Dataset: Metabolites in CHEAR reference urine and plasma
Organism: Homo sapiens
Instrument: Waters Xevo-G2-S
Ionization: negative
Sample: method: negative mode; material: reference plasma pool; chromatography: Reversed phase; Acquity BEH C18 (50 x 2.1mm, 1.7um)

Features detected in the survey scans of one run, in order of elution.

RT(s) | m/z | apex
301 | 255.985 | 2.0e3
302 | 561.926 | 1.2e4
302 | 338.990 | 7.6e3
302 | 712.985 | 4.4e3
302 | 306.999 | 4.2e3
302 | 132.868 | 4.2e3
302 | 1036.863 | 3.7e3
302 | 402.996 | 3.1e3
302 | 806.962 | 2.8e3
302 | 1178.050 | 2.8e3
302 | 192.990 | 2.8e3
302 | 276.987 | 2.7e3
302 | 418.988 | 2.4e3
302 | 448.986 | 2.3e3
302 | 422.992 | 2.0e3
302 | 328.990 | 2.0e3
302 | 282.993 | 2.0e3
302 | 515.008 | 2.0e3
302 | 479.894 | 1.9e3
303 | 344.051 | 7.3e3
303 | 785.987 | 6.4e3
303 | 691.826 | 6.0e3
303 | 422.959 | 3.7e3
303 | 196.889 | 3.7e3
303 | 841.876 | 3.0e3
303 | 314.979 | 2.3e3
303 | 505.010 | 2.1e3
304 | 343.874 | 9.5e3
304 | 685.018 | 6.2e3
304 | 495.874 | 4.5e3
304 | 254.987 | 3.7e3
304 | 906.896 | 3.5e3
304 | 381.000 | 2.8e3
304 | 285.001 | 2.6e3
304 | 248.853 | 2.4e3
304 | 490.991 | 2.2e3
304 | 495.000 | 2.0e3
305 | 344.941 | 7.7e3
305 | 561.906 | 4.7e3
305 | 809.970 | 4.3e3
305 | 531.866 | 3.8e3
305 | 353.016 | 3.8e3
305 | 349.012 | 2.6e3
305 | 323.015 | 2.6e3
305 | 391.001 | 2.5e3
305 | 594.868 | 2.5e3
305 | 487.014 | 2.4e3
305 | 287.003 | 2.4e3
305 | 587.007 | 2.1e3
305 | 178.843 | 2.0e3
305 | 79.957 | 2.0e3
306 | 688.871 | 4.0e3
306 | 410.996 | 2.3e3
306 | 489.015 | 2.1e3
306 | 299.018 | 2.1e3
306 | 631.012 | 2.0e3
307 | 341.004 | 5.7e3
307 | 352.975 | 3.4e3
307 | 304.993 | 2.8e3
307 | 563.023 | 2.1e3
308 | 715.050 | 6.1e3
308 | 168.078 | 6.0e3
308 | 1059.022 | 4.7e3
308 | 1060.073 | 3.7e3
308 | 329.006 | 2.8e3
308 | 436.991 | 2.1e3
309 | 865.117 | 4.2e3
309 | 888.191 | 4.1e3
309 | 1037.237 | 3.5e3
309 | 320.996 | 2.4e3
309 | 317.007 | 2.3e3
309 | 963.053 | 2.2e3
309 | 959.059 | 2.0e3
310 | 209.030 | 8.1e3
310 | 193.024 | 7.7e3
310 | 1135.219 | 6.8e3
310 | 983.082 | 5.1e3
310 | 324.994 | 4.4e3
310 | 736.026 | 4.2e3
310 | 885.102 | 3.0e3
310 | 386.999 | 2.5e3
310 | 889.182 | 2.4e3
310 | 165.040 | 2.4e3
310 | 309.006 | 2.1e3
311 | 1135.176 | 6.9e3
311 | 369.000 | 4.1e3
311 | 273.982 | 4.0e3
311 | 861.119 | 3.5e3
311 | 1081.044 | 3.4e3
311 | 731.316 | 3.1e3
311 | 156.076 | 2.6e3
311 | 378.990 | 2.4e3
311 | 232.984 | 2.3e3
311 | 491.001 | 2.2e3
311 | 370.997 | 2.0e3
311 | 812.048 | 2.0e3
312 | 87.009 | 1.2e4
312 | 345.960 | 3.7e3
312 | 1037.200 | 3.7e3
312 | 149.009 | 3.5e3
